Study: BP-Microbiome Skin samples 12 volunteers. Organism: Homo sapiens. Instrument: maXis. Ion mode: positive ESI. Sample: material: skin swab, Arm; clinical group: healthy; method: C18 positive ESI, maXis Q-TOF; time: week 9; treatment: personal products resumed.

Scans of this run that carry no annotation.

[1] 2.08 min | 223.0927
| m/z | rel. int. |
|---|---|
| 107.0876 | 32 |
| 141.0641 | 31 |
| 141.9582 | 40 |
| 159.9699 | 38 |
| 182.9697 | 13 |
| 185.0380 | 37 |
| 194.0804 | 30 |
| 200.9811 | 52 |
| 212.0762 | 59 |
| 223.0910 | 100 |

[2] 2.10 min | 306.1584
| m/z | rel. int. |
|---|---|
| 187.1096 | 74 |
| 195.9542 | 97 |
| 199.1141 | 71 |
| 199.1730 | 62 |
| 209.0099 | 100 |
| 219.0928 | 59 |
| 220.0649 | 60 |
| 223.0030 | 76 |
| 266.0655 | 59 |
| 306.1629 | 78 |

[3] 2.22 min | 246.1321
| m/z | rel. int. |
|---|---|
| 95.0518 | 32 |
| 111.0446 | 23 |
| 132.0293 | 100 |
| 133.0361 | 24 |
| 153.0900 | 27 |
| 164.9882 | 27 |
| 186.1268 | 22 |
| 200.1297 | 42 |
| 223.0389 | 32 |
| 246.1320 | 68 |

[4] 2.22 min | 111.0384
| m/z | rel. int. |
|---|---|
| 87.0040 | 100 |
| 88.0252 | 55 |
| 96.0116 | 37 |
| 97.0272 | 43 |
| 99.0111 | 60 |

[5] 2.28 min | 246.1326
| m/z | rel. int. |
|---|---|
| 86.0988 | 42 |
| 99.0408 | 38 |
| 102.0507 | 37 |
| 132.0285 | 100 |
| 134.0378 | 46 |
| 199.1846 | 35 |
| 200.1311 | 83 |
| 211.1315 | 80 |
| 212.1315 | 36 |
| 246.1338 | 37 |

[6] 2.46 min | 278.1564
| m/z | rel. int. |
|---|---|
| 106.0474 | 48 |
| 116.0243 | 60 |
| 117.0652 | 45 |
| 167.1094 | 46 |
| 215.1272 | 49 |
| 223.1074 | 50 |
| 233.1351 | 64 |
| 242.1073 | 46 |
| 243.1153 | 100 |
| 251.0881 | 46 |

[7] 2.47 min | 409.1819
| m/z | rel. int. |
|---|---|
| 125.0587 | 80 |
| 140.0674 | 99 |
| 143.0832 | 81 |
| 149.0266 | 73 |
| 156.0773 | 99 |
| 208.7719 | 100 |
| 225.1132 | 71 |
| 285.0478 | 76 |
| 343.0941 | 84 |
| 383.6908 | 76 |

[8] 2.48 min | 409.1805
| m/z | rel. int. |
|---|---|
| 117.1125 | 32 |
| 141.0455 | 23 |
| 165.0599 | 25 |
| 191.0710 | 21 |
| 223.0421 | 25 |
| 242.1475 | 22 |
| 351.1571 | 25 |
| 356.1779 | 25 |
| 398.2536 | 22 |
| 409.1837 | 100 |

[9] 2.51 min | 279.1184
| m/z | rel. int. |
|---|---|
| 105.0669 | 41 |
| 114.0541 | 37 |
| 120.0762 | 42 |
| 123.0812 | 48 |
| 170.1087 | 45 |
| 219.0607 | 36 |
| 229.1094 | 50 |
| 233.1683 | 54 |
| 243.1236 | 100 |
| 279.1195 | 75 |

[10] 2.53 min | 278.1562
| m/z | rel. int. |
|---|---|
| 137.0953 | 55 |
| 151.0705 | 99 |
| 167.0348 | 61 |
| 190.0802 | 51 |
| 206.1205 | 51 |
| 225.1494 | 52 |
| 243.1230 | 100 |
| 243.1547 | 79 |
| 260.1489 | 75 |
| 261.1316 | 53 |

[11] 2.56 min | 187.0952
| m/z | rel. int. |
|---|---|
| 109.0656 | 92 |
| 109.1507 | 18 |
| 111.0782 | 66 |
| 121.9744 | 62 |
| 122.9865 | 62 |
| 123.0754 | 100 |
| 169.9870 | 62 |
| 171.1008 | 78 |

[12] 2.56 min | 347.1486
| m/z | rel. int. |
|---|---|
| 86.0981 | 100 |
| 151.0745 | 58 |
| 166.0651 | 50 |
| 167.0681 | 50 |
| 211.0768 | 93 |
| 251.0975 | 65 |
| 275.0446 | 51 |
| 277.1124 | 50 |
| 297.0609 | 53 |
| 311.1270 | 61 |

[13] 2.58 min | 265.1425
| m/z | rel. int. |
|---|---|
| 81.0714 | 81 |
| 105.0852 | 77 |
| 111.0417 | 59 |
| 133.1026 | 81 |
| 145.0587 | 80 |
| 159.0822 | 100 |
| 175.0864 | 70 |
| 187.1086 | 55 |
| 220.9093 | 53 |
| 231.1358 | 65 |

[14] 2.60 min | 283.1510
| m/z | rel. int. |
|---|---|
| 105.0669 | 74 |
| 123.0736 | 95 |
| 125.0585 | 74 |
| 183.0989 | 74 |
| 206.0662 | 89 |
| 235.0663 | 100 |
| 259.0822 | 74 |
| 264.7897 | 84 |
| 265.1462 | 88 |
| 268.0832 | 74 |

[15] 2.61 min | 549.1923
| m/z | rel. int. |
|---|---|
| 107.0527 | 34 |
| 267.1564 | 26 |
| 282.0281 | 26 |
| 322.1229 | 29 |
| 357.9354 | 32 |
| 392.1789 | 32 |
| 501.1694 | 28 |
| 506.2019 | 28 |
| 526.9987 | 54 |
| 549.1910 | 100 |

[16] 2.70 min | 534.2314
| m/z | rel. int. |
|---|---|
| 137.0572 | 100 |
| 162.0653 | 34 |
| 179.0676 | 73 |
| 270.1278 | 34 |
| 272.0958 | 41 |
| 273.1138 | 50 |
| 303.1245 | 31 |
| 339.1284 | 36 |
| 434.1817 | 32 |
| 481.2021 | 46 |

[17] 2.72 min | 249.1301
| m/z | rel. int. |
|---|---|
| 111.0761 | 48 |
| 121.0649 | 55 |
| 159.0812 | 55 |
| 175.0944 | 100 |
| 183.0829 | 47 |
| 204.0764 | 57 |
| 215.1218 | 46 |
| 227.1099 | 60 |
| 229.0914 | 48 |
| 236.0855 | 47 |

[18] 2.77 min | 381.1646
| m/z | rel. int. |
|---|---|
| 139.0471 | 31 |
| 174.9576 | 24 |
| 175.1023 | 31 |
| 290.1821 | 27 |
| 304.2427 | 26 |
| 319.1614 | 25 |
| 336.1808 | 24 |
| 337.1656 | 29 |
| 363.1510 | 26 |
| 381.1670 | 100 |

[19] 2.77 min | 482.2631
| m/z | rel. int. |
|---|---|
| 151.0378 | 33 |
| 174.1539 | 26 |
| 183.0479 | 26 |
| 209.1511 | 27 |
| 225.1041 | 27 |
| 250.2287 | 35 |
| 268.1647 | 43 |
| 332.1000 | 27 |
| 385.0703 | 27 |
| 482.2631 | 100 |

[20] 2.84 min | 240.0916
| m/z | rel. int. |
|---|---|
| 100.1399 | 22 |
| 126.0945 | 16 |
| 179.0731 | 16 |
| 189.0936 | 21 |
| 209.0995 | 19 |
| 221.1194 | 31 |
| 223.9366 | 20 |
| 228.8148 | 20 |
| 237.9494 | 20 |
| 240.0950 | 100 |

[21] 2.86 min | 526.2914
| m/z | rel. int. |
|---|---|
| 151.0399 | 43 |
| 181.0470 | 100 |
| 261.1151 | 40 |
| 279.1713 | 36 |
| 307.1103 | 55 |
| 327.2239 | 38 |
| 408.2291 | 37 |
| 482.0197 | 37 |
| 501.6551 | 42 |
| 526.2924 | 66 |

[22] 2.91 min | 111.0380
| m/z | rel. int. |
|---|---|
| 77.9956 | 46 |
| 79.0331 | 11 |
| 80.0223 | 5 |
| 88.0214 | 48 |
| 96.0097 | 100 |
| 99.0096 | 54 |
| 109.0302 | 53 |

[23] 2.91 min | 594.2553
| m/z | rel. int. |
|---|---|
| 197.0803 | 100 |
| 214.1368 | 45 |
| 218.0555 | 48 |
| 291.1241 | 48 |
| 303.0884 | 49 |
| 337.1398 | 46 |
| 356.9656 | 45 |
| 399.1508 | 72 |
| 527.1902 | 46 |
| 529.3514 | 46 |

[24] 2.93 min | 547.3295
| m/z | rel. int. |
|---|---|
| 89.0603 | 20 |
| 120.0804 | 17 |
| 133.0853 | 100 |
| 177.1074 | 49 |
| 221.1444 | 21 |
| 221.1783 | 21 |
| 309.1986 | 28 |
| 327.1049 | 16 |
| 527.9940 | 16 |
| 547.3307 | 37 |

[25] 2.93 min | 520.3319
| m/z | rel. int. |
|---|---|
| 104.9589 | 59 |
| 193.0931 | 100 |
| 219.1077 | 59 |
| 250.9178 | 64 |
| 291.0156 | 66 |
| 428.2827 | 61 |
| 497.2607 | 68 |
| 503.3072 | 74 |
| 505.3167 | 63 |
| 520.3262 | 93 |

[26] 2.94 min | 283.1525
| m/z | rel. int. |
|---|---|
| 138.0658 | 59 |
| 213.0473 | 62 |
| 221.0098 | 55 |
| 235.9846 | 70 |
| 237.0311 | 51 |
| 261.0634 | 52 |
| 263.0425 | 58 |
| 265.0777 | 66 |
| 266.1436 | 62 |
| 283.1507 | 100 |

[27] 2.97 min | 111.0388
| m/z | rel. int. |
|---|---|
| 74.9741 | 91 |
| 82.9926 | 81 |
| 86.9987 | 100 |
| 88.0178 | 25 |
| 99.0115 | 97 |
| 104.0831 | 30 |

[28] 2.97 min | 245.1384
| m/z | rel. int. |
|---|---|
| 97.0993 | 38 |
| 142.0862 | 39 |
| 143.1117 | 46 |
| 151.0697 | 47 |
| 153.0553 | 35 |
| 171.0968 | 40 |
| 180.0507 | 50 |
| 184.1146 | 35 |
| 189.1083 | 71 |
| 245.1353 | 100 |

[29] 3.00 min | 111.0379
| m/z | rel. int. |
|---|---|
| 79.0172 | 69 |
| 87.0024 | 86 |
| 88.0246 | 100 |
| 96.0039 | 90 |
| 97.0273 | 86 |

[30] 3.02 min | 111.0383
| m/z | rel. int. |
|---|---|
| 79.0172 | 99 |
| 87.0042 | 71 |
| 88.0234 | 76 |
| 97.0351 | 100 |
| 108.0155 | 75 |

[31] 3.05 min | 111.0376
| m/z | rel. int. |
|---|---|
| 90.0040 | 100 |
| 93.0353 | 58 |
| 96.0097 | 100 |
| 97.0233 | 88 |
| 99.0092 | 96 |

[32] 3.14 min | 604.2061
| m/z | rel. int. |
|---|---|
| 167.0734 | 50 |
| 175.0576 | 36 |
| 181.0453 | 48 |
| 236.1009 | 38 |
| 440.1319 | 66 |
| 488.8127 | 44 |
| 523.2318 | 45 |
| 596.2476 | 33 |
| 601.1865 | 38 |
| 604.2007 | 100 |

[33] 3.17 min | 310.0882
| m/z | rel. int. |
|---|---|
| 124.9921 | 52 |
| 125.0988 | 53 |
| 152.9890 | 48 |
| 171.0801 | 52 |
| 193.1238 | 54 |
| 251.1166 | 52 |
| 257.0930 | 67 |
| 263.1109 | 61 |
| 291.1407 | 49 |
| 310.0876 | 100 |

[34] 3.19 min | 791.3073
| m/z | rel. int. |
|---|---|
| 245.0635 | 11 |
| 273.0867 | 12 |
| 356.1179 | 12 |
| 394.6557 | 13 |
| 441.1543 | 12 |
| 600.2795 | 16 |
| 603.2020 | 100 |
| 603.2657 | 19 |
| 604.2076 | 33 |
| 605.1885 | 13 |

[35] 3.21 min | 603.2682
| m/z | rel. int. |
|---|---|
| 120.0761 | 23 |
| 145.0755 | 24 |
| 181.0441 | 44 |
| 227.0569 | 56 |
| 239.0944 | 26 |
| 245.0659 | 28 |
| 255.1064 | 32 |
| 263.0779 | 62 |
| 415.1601 | 100 |
| 416.1664 | 35 |

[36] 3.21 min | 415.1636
| m/z | rel. int. |
|---|---|
| 126.0610 | 56 |
| 127.1122 | 64 |
| 135.0846 | 61 |
| 183.0694 | 54 |
| 226.8522 | 60 |
| 228.1205 | 54 |
| 245.0661 | 100 |
| 246.0700 | 69 |
| 263.0705 | 54 |
| 413.2355 | 70 |

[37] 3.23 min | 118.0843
| m/z | rel. int. |
|---|---|
| 82.8821 | 16 |
| 90.0738 | 17 |
| 103.9715 | 2 |
| 118.0851 | 100 |

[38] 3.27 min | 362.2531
| m/z | rel. int. |
|---|---|
| 163.0756 | 61 |
| 167.0726 | 48 |
| 181.0497 | 78 |
| 181.0738 | 44 |
| 249.1451 | 45 |
| 308.2222 | 57 |
| 309.1096 | 57 |
| 324.2244 | 62 |
| 326.2278 | 100 |
| 344.2578 | 48 |

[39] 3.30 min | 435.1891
| m/z | rel. int. |
|---|---|
| 105.0668 | 18 |
| 107.0471 | 15 |
| 126.0966 | 11 |
| 139.0466 | 39 |
| 140.0578 | 12 |
| 173.0642 | 18 |
| 187.9101 | 11 |
| 206.0204 | 11 |
| 280.0684 | 12 |
| 435.1902 | 100 |

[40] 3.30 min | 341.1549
| m/z | rel. int. |
|---|---|
| 85.0662 | 63 |
| 141.0897 | 54 |
| 147.1106 | 68 |
| 181.0535 | 54 |
| 187.0608 | 58 |
| 210.1440 | 50 |
| 254.9200 | 61 |
| 283.1508 | 58 |
| 339.1722 | 70 |
| 341.1550 | 100 |

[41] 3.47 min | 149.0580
| m/z | rel. int. |
|---|---|
| 105.0385 | 43 |
| 138.0467 | 61 |
| 139.0037 | 58 |
| 149.0593 | 100 |

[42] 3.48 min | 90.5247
| m/z | rel. int. |
|---|---|
| 90.5272 | 100 |

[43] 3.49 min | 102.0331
| m/z | rel. int. |
|---|---|
| 79.0180 | 100 |
| 84.9564 | 54 |
| 88.0199 | 82 |
| 90.9191 | 82 |

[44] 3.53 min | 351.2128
| m/z | rel. int. |
|---|---|
| 86.0612 | 66 |
| 101.0572 | 77 |
| 151.0966 | 95 |
| 175.1446 | 100 |
| 177.0627 | 86 |
| 194.1057 | 80 |
| 249.1076 | 68 |
| 251.1260 | 85 |
| 300.0683 | 77 |
| 309.9738 | 85 |

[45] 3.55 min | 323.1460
| m/z | rel. int. |
|---|---|
| 155.1109 | 31 |
| 253.1652 | 31 |
| 281.6948 | 31 |
| 289.1336 | 29 |
| 292.1498 | 33 |
| 299.0985 | 36 |
| 306.2158 | 33 |
| 306.2644 | 35 |
| 307.1557 | 29 |
| 323.1473 | 100 |

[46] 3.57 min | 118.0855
| m/z | rel. int. |
|---|---|
| 100.9912 | 24 |
| 118.0856 | 100 |

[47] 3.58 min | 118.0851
| m/z | rel. int. |
|---|---|
| 75.0447 | 23 |
| 118.0845 | 100 |

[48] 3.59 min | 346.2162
| m/z | rel. int. |
|---|---|
| 99.0409 | 48 |
| 130.9625 | 46 |
| 155.1059 | 48 |
| 163.0358 | 47 |
| 163.0713 | 100 |
| 184.0797 | 67 |
| 227.1730 | 60 |
| 244.1842 | 48 |
| 326.1138 | 48 |
| 327.1342 | 67 |

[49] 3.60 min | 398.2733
| m/z | rel. int. |
|---|---|
| 133.0798 | 36 |
| 175.0867 | 36 |
| 190.1297 | 39 |
| 215.0174 | 40 |
| 235.1581 | 38 |
| 259.0602 | 39 |
| 312.1299 | 36 |
| 317.0556 | 35 |
| 363.2206 | 37 |
| 398.2764 | 100 |

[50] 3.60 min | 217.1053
| m/z | rel. int. |
|---|---|
| 95.0810 | 35 |
| 119.0849 | 42 |
| 133.0913 | 44 |
| 138.0351 | 55 |
| 139.8628 | 18 |
| 155.0697 | 54 |
| 173.0854 | 34 |
| 183.1019 | 15 |
| 190.0502 | 45 |
| 217.1043 | 100 |

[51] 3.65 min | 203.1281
| m/z | rel. int. |
|---|---|
| 95.0538 | 78 |
| 139.1139 | 78 |
| 157.1527 | 74 |
| 162.0802 | 73 |
| 169.1148 | 54 |
| 170.1271 | 47 |
| 184.9762 | 44 |
| 185.1195 | 63 |
| 187.1293 | 100 |
| 196.9856 | 56 |

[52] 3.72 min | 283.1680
| m/z | rel. int. |
|---|---|
| 89.0582 | 24 |
| 107.0485 | 79 |
| 108.0506 | 20 |
| 133.0683 | 20 |
| 189.1305 | 32 |
| 190.1350 | 21 |
| 212.0765 | 23 |
| 226.0907 | 24 |
| 240.1501 | 24 |
| 283.1638 | 100 |

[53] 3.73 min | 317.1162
| m/z | rel. int. |
|---|---|
| 85.0663 | 82 |
| 156.9583 | 85 |
| 165.0647 | 88 |
| 173.0905 | 82 |
| 177.0067 | 82 |
| 231.0695 | 94 |
| 233.0804 | 88 |
| 247.1302 | 88 |
| 249.0258 | 100 |
| 283.1668 | 97 |

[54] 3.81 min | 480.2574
| m/z | rel. int. |
|---|---|
| 107.0528 | 62 |
| 107.0878 | 45 |
| 125.0587 | 38 |
| 140.0706 | 39 |
| 199.1145 | 32 |
| 209.0966 | 30 |
| 212.1287 | 37 |
| 283.1696 | 100 |
| 284.1609 | 36 |
| 307.1556 | 31 |

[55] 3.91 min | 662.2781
| m/z | rel. int. |
|---|---|
| 141.9986 | 48 |
| 159.1126 | 60 |
| 181.0455 | 71 |
| 191.0655 | 48 |
| 209.0806 | 100 |
| 210.0867 | 51 |
| 266.0985 | 50 |
| 419.1500 | 49 |
| 459.2338 | 50 |
| 569.3459 | 68 |

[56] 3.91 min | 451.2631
| m/z | rel. int. |
|---|---|
| 140.0745 | 100 |
| 147.0434 | 86 |
| 155.0737 | 92 |
| 236.1376 | 85 |
| 242.1413 | 80 |
| 246.1483 | 78 |
| 322.1197 | 86 |
| 335.1394 | 76 |
| 444.8806 | 82 |
| 449.2547 | 94 |

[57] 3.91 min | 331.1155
| m/z | rel. int. |
|---|---|
| 137.1280 | 48 |
| 149.0580 | 77 |
| 157.1228 | 56 |
| 185.1276 | 50 |
| 209.1156 | 100 |
| 267.1665 | 51 |
| 295.1860 | 89 |
| 299.0916 | 87 |
| 310.0927 | 53 |
| 331.1115 | 53 |

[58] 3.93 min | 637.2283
| m/z | rel. int. |
|---|---|
| 159.0999 | 24 |
| 181.0524 | 28 |
| 199.7658 | 22 |
| 201.1337 | 22 |
| 305.0721 | 22 |
| 352.2231 | 22 |
| 440.1454 | 34 |
| 449.3065 | 25 |
| 476.1369 | 23 |
| 637.2227 | 100 |

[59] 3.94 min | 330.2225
| m/z | rel. int. |
|---|---|
| 99.0883 | 40 |
| 147.1204 | 52 |
| 149.0569 | 98 |
| 150.0728 | 40 |
| 209.1159 | 100 |
| 210.1160 | 68 |
| 258.0851 | 40 |
| 295.1880 | 97 |
| 296.1909 | 57 |
| 297.1514 | 45 |

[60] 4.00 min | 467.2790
| m/z | rel. int. |
|---|---|
| 89.0598 | 68 |
| 107.0879 | 68 |
| 166.0730 | 68 |
| 190.1133 | 74 |
| 195.0986 | 85 |
| 233.1171 | 100 |
| 267.0984 | 81 |
| 280.1356 | 73 |
| 335.1760 | 69 |
| 364.0207 | 69 |

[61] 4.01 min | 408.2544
| m/z | rel. int. |
|---|---|
| 101.0672 | 60 |
| 105.0650 | 51 |
| 147.1182 | 55 |
| 181.1141 | 53 |
| 200.0893 | 59 |
| 219.1317 | 53 |
| 236.1042 | 57 |
| 374.2256 | 100 |
| 388.1901 | 50 |
| 391.2344 | 70 |

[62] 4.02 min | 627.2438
| m/z | rel. int. |
|---|---|
| 165.0855 | 46 |
| 181.0418 | 67 |
| 192.0753 | 46 |
| 209.0775 | 100 |
| 210.0904 | 49 |
| 220.0654 | 44 |
| 266.1374 | 48 |
| 339.1179 | 47 |
| 603.9225 | 47 |
| 606.3872 | 45 |

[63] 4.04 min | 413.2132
| m/z | rel. int. |
|---|---|
| 111.0028 | 53 |
| 111.0782 | 47 |
| 149.0924 | 47 |
| 167.0786 | 42 |
| 167.1223 | 47 |
| 178.0928 | 42 |
| 300.1341 | 50 |
| 353.1864 | 45 |
| 378.2818 | 45 |
| 413.2129 | 100 |

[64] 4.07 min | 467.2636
| m/z | rel. int. |
|---|---|
| 140.0698 | 31 |
| 158.1186 | 35 |
| 228.1387 | 32 |
| 290.0367 | 39 |
| 296.1182 | 32 |
| 296.1798 | 36 |
| 298.0850 | 32 |
| 408.2533 | 30 |
| 465.2745 | 77 |
| 467.2675 | 100 |

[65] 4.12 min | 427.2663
| m/z | rel. int. |
|---|---|
| 227.0565 | 32 |
| 227.1344 | 31 |
| 252.1702 | 27 |
| 287.1161 | 29 |
| 320.1858 | 31 |
| 366.2242 | 29 |
| 375.2188 | 35 |
| 390.2353 | 34 |
| 425.2397 | 54 |
| 427.2710 | 100 |

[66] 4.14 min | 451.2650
| m/z | rel. int. |
|---|---|
| 175.1499 | 42 |
| 217.1059 | 54 |
| 245.1352 | 44 |
| 349.2062 | 48 |
| 351.1834 | 47 |
| 358.1730 | 43 |
| 433.1973 | 48 |
| 449.2986 | 60 |
| 449.3462 | 55 |
| 451.2675 | 100 |

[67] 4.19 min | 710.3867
| m/z | rel. int. |
|---|---|
| 165.0471 | 5 |
| 184.0715 | 5 |
| 192.0863 | 10 |
| 233.1294 | 16 |
| 278.1881 | 100 |
| 279.1907 | 14 |
| 377.1460 | 5 |
| 455.1829 | 5 |
| 515.1376 | 5 |
| 665.3729 | 5 |

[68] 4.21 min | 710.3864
| m/z | rel. int. |
|---|---|
| 178.0744 | 9 |
| 233.1335 | 11 |
| 278.1912 | 100 |
| 279.1944 | 27 |
| 280.2005 | 17 |
| 400.2239 | 9 |
| 415.1509 | 10 |
| 576.2067 | 11 |
| 584.8377 | 10 |
| 639.1768 | 10 |

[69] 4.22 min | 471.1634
| m/z | rel. int. |
|---|---|
| 133.0845 | 46 |
| 160.0820 | 46 |
| 165.1341 | 59 |
| 237.0765 | 47 |
| 246.1203 | 50 |
| 253.9851 | 44 |
| 295.1477 | 44 |
| 455.2934 | 52 |
| 469.2696 | 57 |
| 471.1682 | 100 |

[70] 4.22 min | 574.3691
| m/z | rel. int. |
|---|---|
| 109.0623 | 73 |
| 153.1071 | 65 |
| 188.1149 | 59 |
| 265.0943 | 70 |
| 296.1047 | 58 |
| 317.2150 | 61 |
| 337.0981 | 100 |
| 353.2054 | 61 |
| 398.1507 | 65 |
| 485.2639 | 65 |

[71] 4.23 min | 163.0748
| m/z | rel. int. |
|---|---|
| 76.0175 | 18 |
| 105.0323 | 79 |
| 106.0379 | 34 |
| 119.1393 | 37 |
| 125.9864 | 26 |
| 143.9931 | 21 |
| 145.0111 | 21 |
| 163.0724 | 100 |

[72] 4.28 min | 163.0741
| m/z | rel. int. |
|---|---|
| 102.9666 | 38 |
| 105.0318 | 78 |
| 115.0521 | 28 |
| 125.9696 | 5 |
| 139.9832 | 47 |
| 163.0710 | 100 |

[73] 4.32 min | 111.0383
| m/z | rel. int. |
|---|---|
| 88.0224 | 87 |
| 90.0059 | 100 |
| 91.0253 | 28 |
| 96.0088 | 89 |
| 97.0267 | 87 |
| 99.0112 | 77 |

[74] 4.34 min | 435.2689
| m/z | rel. int. |
|---|---|
| 85.1011 | 52 |
| 183.1050 | 45 |
| 230.1455 | 48 |
| 245.1352 | 44 |
| 251.1633 | 48 |
| 283.0672 | 47 |
| 296.1656 | 53 |
| 402.2459 | 55 |
| 433.1986 | 90 |
| 435.2673 | 100 |

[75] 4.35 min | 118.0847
| m/z | rel. int. |
|---|---|
| 92.0543 | 13 |
| 118.0846 | 100 |

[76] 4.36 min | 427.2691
| m/z | rel. int. |
|---|---|
| 101.0571 | 82 |
| 143.1093 | 69 |
| 209.1252 | 64 |
| 285.1651 | 80 |
| 307.1833 | 78 |
| 377.2346 | 74 |
| 407.2695 | 82 |
| 409.2337 | 100 |
| 410.1310 | 79 |
| 425.2173 | 88 |

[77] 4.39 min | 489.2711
| m/z | rel. int. |
|---|---|
| 83.0017 | 67 |
| 125.0965 | 100 |
| 165.0881 | 58 |
| 195.0291 | 56 |
| 209.1341 | 58 |
| 227.1240 | 62 |
| 261.0395 | 62 |
| 262.0380 | 55 |
| 279.0618 | 63 |
| 301.1638 | 54 |

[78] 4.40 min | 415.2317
| m/z | rel. int. |
|---|---|
| 135.0801 | 46 |
| 145.0972 | 46 |
| 151.0746 | 52 |
| 171.1034 | 40 |
| 181.0477 | 77 |
| 228.1314 | 45 |
| 379.2472 | 54 |
| 397.2363 | 93 |
| 398.2376 | 44 |
| 415.2278 | 100 |

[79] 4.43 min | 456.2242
| m/z | rel. int. |
|---|---|
| 127.0854 | 49 |
| 137.1070 | 52 |
| 154.1295 | 55 |
| 201.1647 | 51 |
| 208.1147 | 49 |
| 239.1269 | 100 |
| 267.1281 | 86 |
| 430.1900 | 52 |
| 454.1189 | 47 |
| 456.2218 | 80 |

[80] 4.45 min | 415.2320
| m/z | rel. int. |
|---|---|
| 97.0998 | 50 |
| 151.1088 | 56 |
| 161.1325 | 53 |
| 187.1073 | 52 |
| 189.1131 | 100 |
| 209.1560 | 59 |
| 244.0972 | 53 |
| 251.1732 | 60 |
| 361.2316 | 69 |
| 415.2278 | 98 |

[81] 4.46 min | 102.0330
| m/z | rel. int. |
|---|---|
| 79.0155 | 79 |
| 88.0218 | 100 |
| 97.0313 | 49 |
| 98.0345 | 47 |
| 102.0347 | 50 |

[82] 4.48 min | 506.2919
| m/z | rel. int. |
|---|---|
| 124.0780 | 52 |
| 133.1051 | 49 |
| 180.0882 | 52 |
| 221.1550 | 50 |
| 227.1239 | 82 |
| 246.1514 | 73 |
| 333.1663 | 53 |
| 471.2590 | 100 |
| 471.3345 | 50 |
| 489.2834 | 57 |

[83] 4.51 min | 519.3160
| m/z | rel. int. |
|---|---|
| 115.0756 | 100 |
| 267.0821 | 88 |
| 291.0805 | 93 |
| 329.1761 | 91 |
| 360.2527 | 88 |
| 406.9090 | 96 |
| 410.0589 | 100 |
| 498.4837 | 99 |
| 507.4949 | 99 |
| 517.3127 | 97 |

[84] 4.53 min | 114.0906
| m/z | rel. int. |
|---|---|
| 105.3078 | 2 |
| 114.0906 | 100 |

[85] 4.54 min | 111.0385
| m/z | rel. int. |
|---|---|
| 88.0249 | 100 |
| 97.0275 | 45 |
| 99.0143 | 95 |
| 100.0327 | 84 |
| 111.0356 | 48 |

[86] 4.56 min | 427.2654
| m/z | rel. int. |
|---|---|
| 97.0628 | 71 |
| 103.0515 | 67 |
| 105.0733 | 88 |
| 205.1262 | 73 |
| 229.1913 | 100 |
| 231.1215 | 75 |
| 239.1382 | 88 |
| 277.2454 | 66 |
| 395.3083 | 76 |
| 409.2589 | 66 |

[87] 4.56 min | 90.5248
| m/z | rel. int. |
|---|---|
| 79.0173 | 54 |
| 82.9402 | 36 |
| 88.0188 | 100 |

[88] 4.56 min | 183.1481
| m/z | rel. int. |
|---|---|
| 88.9304 | 100 |
| 96.0800 | 57 |
| 113.9672 | 55 |
| 121.1023 | 62 |
| 127.0810 | 65 |
| 141.9576 | 68 |
| 151.0283 | 55 |
| 156.1390 | 83 |
| 162.0094 | 51 |
| 183.1504 | 97 |

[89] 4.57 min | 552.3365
| m/z | rel. int. |
|---|---|
| 89.0617 | 52 |
| 133.0937 | 49 |
| 141.0857 | 44 |
| 255.1714 | 41 |
| 339.2206 | 41 |
| 382.2546 | 47 |
| 441.0859 | 42 |
| 459.5536 | 43 |
| 550.2650 | 40 |
| 552.3408 | 100 |

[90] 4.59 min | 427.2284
| m/z | rel. int. |
|---|---|
| 115.0329 | 22 |
| 191.1068 | 27 |
| 205.0546 | 24 |
| 249.1233 | 25 |
| 250.2195 | 24 |
| 266.1472 | 26 |
| 327.1450 | 22 |
| 406.1434 | 23 |
| 411.2271 | 24 |
| 427.2260 | 100 |

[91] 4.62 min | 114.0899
| m/z | rel. int. |
|---|---|
| 95.0461 | 23 |
| 99.8736 | 19 |
| 114.0895 | 100 |

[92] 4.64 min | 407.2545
| m/z | rel. int. |
|---|---|
| 139.0469 | 76 |
| 189.1085 | 41 |
| 199.1509 | 36 |
| 297.2377 | 51 |
| 307.1729 | 43 |
| 327.1986 | 45 |
| 353.2423 | 36 |
| 357.1312 | 39 |
| 387.1641 | 40 |
| 407.2515 | 100 |

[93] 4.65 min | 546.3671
| m/z | rel. int. |
|---|---|
| 89.0559 | 73 |
| 99.0408 | 79 |
| 109.0988 | 100 |
| 125.0986 | 83 |
| 195.1650 | 71 |
| 225.1549 | 74 |
| 235.1731 | 69 |
| 291.1650 | 76 |
| 427.2756 | 70 |
| 543.2501 | 73 |

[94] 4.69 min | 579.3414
| m/z | rel. int. |
|---|---|
| 114.0541 | 53 |
| 117.0673 | 54 |
| 146.0964 | 66 |
| 155.1033 | 55 |
| 183.0990 | 57 |
| 299.0569 | 62 |
| 321.1676 | 53 |
| 529.2832 | 55 |
| 562.3046 | 62 |
| 579.3425 | 100 |

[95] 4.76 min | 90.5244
| m/z | rel. int. |
|---|---|
| 85.9524 | 57 |
| 88.0204 | 100 |
| 88.0570 | 68 |

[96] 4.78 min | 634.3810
| m/z | rel. int. |
|---|---|
| 131.0669 | 57 |
| 133.0865 | 100 |
| 161.1196 | 58 |
| 314.9595 | 54 |
| 324.1919 | 70 |
| 384.2318 | 56 |
| 389.2240 | 62 |
| 497.1986 | 58 |
| 632.3405 | 57 |
| 632.3718 | 60 |

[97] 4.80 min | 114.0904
| m/z | rel. int. |
|---|---|
| 96.0759 | 13 |
| 114.0907 | 100 |

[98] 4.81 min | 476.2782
| m/z | rel. int. |
|---|---|
| 126.0966 | 85 |
| 140.0672 | 77 |
| 189.1111 | 99 |
| 223.1012 | 90 |
| 278.2417 | 79 |
| 321.2101 | 78 |
| 413.1556 | 82 |
| 440.0419 | 79 |
| 443.2545 | 78 |
| 461.3358 | 100 |

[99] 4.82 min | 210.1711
| m/z | rel. int. |
|---|---|
| 80.9426 | 42 |
| 100.1015 | 100 |
| 125.0520 | 44 |
| 134.0309 | 28 |
| 138.1425 | 36 |
| 150.0671 | 48 |
| 165.1390 | 37 |

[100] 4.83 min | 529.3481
| m/z | rel. int. |
|---|---|
| 101.0591 | 36 |
| 108.0507 | 36 |
| 127.1100 | 34 |
| 135.1148 | 31 |
| 159.0022 | 38 |
| 188.1502 | 32 |
| 251.2014 | 35 |
| 317.1581 | 31 |
| 387.1681 | 33 |
| 529.3523 | 100 |

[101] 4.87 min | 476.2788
| m/z | rel. int. |
|---|---|
| 84.0900 | 56 |
| 165.0879 | 66 |
| 219.1108 | 59 |
| 253.1324 | 55 |
| 262.1278 | 57 |
| 282.2019 | 53 |
| 306.2016 | 53 |
| 353.6609 | 59 |
| 387.0116 | 54 |
| 441.2472 | 100 |

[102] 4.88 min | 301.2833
| m/z | rel. int. |
|---|---|
| 113.0606 | 23 |
| 157.0803 | 29 |
| 169.1172 | 30 |
| 187.0692 | 29 |
| 220.8799 | 22 |
| 240.1562 | 25 |
| 240.2312 | 100 |
| 275.0578 | 25 |
| 283.2515 | 29 |
| 301.2797 | 84 |

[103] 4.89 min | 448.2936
| m/z | rel. int. |
|---|---|
| 83.0524 | 51 |
| 121.0672 | 73 |
| 125.0918 | 53 |
| 133.0632 | 100 |
| 171.1008 | 59 |
| 217.1174 | 61 |
| 227.1356 | 63 |
| 245.0703 | 58 |
| 351.2204 | 65 |
| 442.2345 | 62 |

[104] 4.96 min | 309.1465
| m/z | rel. int. |
|---|---|
| 124.0823 | 34 |
| 132.9352 | 33 |
| 162.0682 | 42 |
| 165.1619 | 33 |
| 179.0809 | 44 |
| 184.0902 | 35 |
| 185.0972 | 45 |
| 237.0730 | 34 |
| 281.1041 | 34 |
| 309.1435 | 100 |

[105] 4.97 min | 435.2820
| m/z | rel. int. |
|---|---|
| 139.0500 | 44 |
| 158.0909 | 19 |
| 209.1510 | 17 |
| 229.1515 | 17 |
| 252.0905 | 20 |
| 302.0862 | 17 |
| 305.1691 | 21 |
| 373.0568 | 18 |
| 433.2556 | 26 |
| 435.2807 | 100 |

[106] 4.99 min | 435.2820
| m/z | rel. int. |
|---|---|
| 112.9612 | 30 |
| 150.9694 | 35 |
| 208.0313 | 31 |
| 353.2795 | 34 |
| 360.0748 | 29 |
| 367.1063 | 41 |
| 403.0953 | 28 |
| 433.1519 | 54 |
| 433.2302 | 30 |
| 435.2855 | 100 |

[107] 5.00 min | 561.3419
| m/z | rel. int. |
|---|---|
| 93.1273 | 100 |
| 95.0925 | 79 |
| 109.0240 | 67 |
| 125.0963 | 65 |
| 249.1355 | 64 |
| 276.9666 | 85 |
| 297.1998 | 82 |
| 377.1958 | 71 |
| 543.3239 | 88 |
| 559.3231 | 67 |

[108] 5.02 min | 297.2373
| m/z | rel. int. |
|---|---|
| 99.0052 | 48 |
| 121.1000 | 51 |
| 122.0623 | 51 |
| 137.1303 | 100 |
| 161.1260 | 50 |
| 163.1525 | 49 |
| 223.1668 | 59 |
| 240.2333 | 53 |
| 261.1858 | 47 |
| 263.1363 | 62 |

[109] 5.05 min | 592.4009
| m/z | rel. int. |
|---|---|
| 143.0975 | 66 |
| 163.1221 | 49 |
| 193.0906 | 50 |
| 227.1196 | 100 |
| 269.1666 | 60 |
| 293.7728 | 58 |
| 324.8370 | 63 |
| 377.2050 | 79 |
| 399.2331 | 66 |
| 524.8339 | 49 |

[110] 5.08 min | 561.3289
| m/z | rel. int. |
|---|---|
| 167.1017 | 65 |
| 222.0664 | 74 |
| 243.1601 | 65 |
| 277.1555 | 68 |
| 281.1878 | 83 |
| 369.0289 | 69 |
| 373.2377 | 71 |
| 505.3397 | 93 |
| 543.3986 | 66 |
| 559.3127 | 100 |

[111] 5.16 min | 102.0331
| m/z | rel. int. |
|---|---|
| 80.2877 | 12 |
| 88.0230 | 100 |
| 90.5239 | 51 |
| 97.0257 | 30 |
| 97.0763 | 7 |
| 97.5607 | 12 |
| 99.5282 | 75 |

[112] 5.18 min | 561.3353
| m/z | rel. int. |
|---|---|
| 109.0760 | 88 |
| 157.1003 | 81 |
| 245.1512 | 100 |
| 254.1624 | 70 |
| 264.1369 | 71 |
| 293.1938 | 71 |
| 335.0593 | 81 |
| 347.2157 | 70 |
| 550.0221 | 77 |
| 554.0108 | 80 |

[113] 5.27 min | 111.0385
| m/z | rel. int. |
|---|---|
| 79.0172 | 45 |
| 83.0614 | 46 |
| 87.0061 | 40 |
| 90.0077 | 41 |
| 96.9979 | 46 |
| 97.0284 | 100 |
| 99.0131 | 37 |

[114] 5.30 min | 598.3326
| m/z | rel. int. |
|---|---|
| 163.1040 | 87 |
| 234.0980 | 96 |
| 236.1128 | 86 |
| 287.1085 | 86 |
| 305.0683 | 100 |
| 395.2180 | 93 |
| 445.2069 | 91 |
| 562.2711 | 87 |
| 596.3371 | 89 |
| 598.3370 | 84 |

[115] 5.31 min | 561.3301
| m/z | rel. int. |
|---|---|
| 171.1025 | 67 |
| 307.1992 | 100 |
| 328.8692 | 67 |
| 426.9223 | 66 |
| 451.2722 | 66 |
| 483.2467 | 87 |
| 486.1703 | 76 |
| 506.3141 | 69 |
| 543.3581 | 70 |
| 544.2930 | 94 |

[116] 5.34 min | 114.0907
| m/z | rel. int. |
|---|---|
| 96.0799 | 12 |
| 96.1929 | 18 |
| 114.0881 | 100 |

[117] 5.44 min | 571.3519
| m/z | rel. int. |
|---|---|
| 177.1101 | 50 |
| 187.1075 | 49 |
| 229.1429 | 60 |
| 260.1333 | 50 |
| 338.1963 | 48 |
| 478.2697 | 52 |
| 517.0212 | 52 |
| 519.3266 | 63 |
| 533.1785 | 57 |
| 537.3417 | 100 |

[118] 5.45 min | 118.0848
| m/z | rel. int. |
|---|---|
| 109.2359 | 30 |
| 118.0849 | 100 |
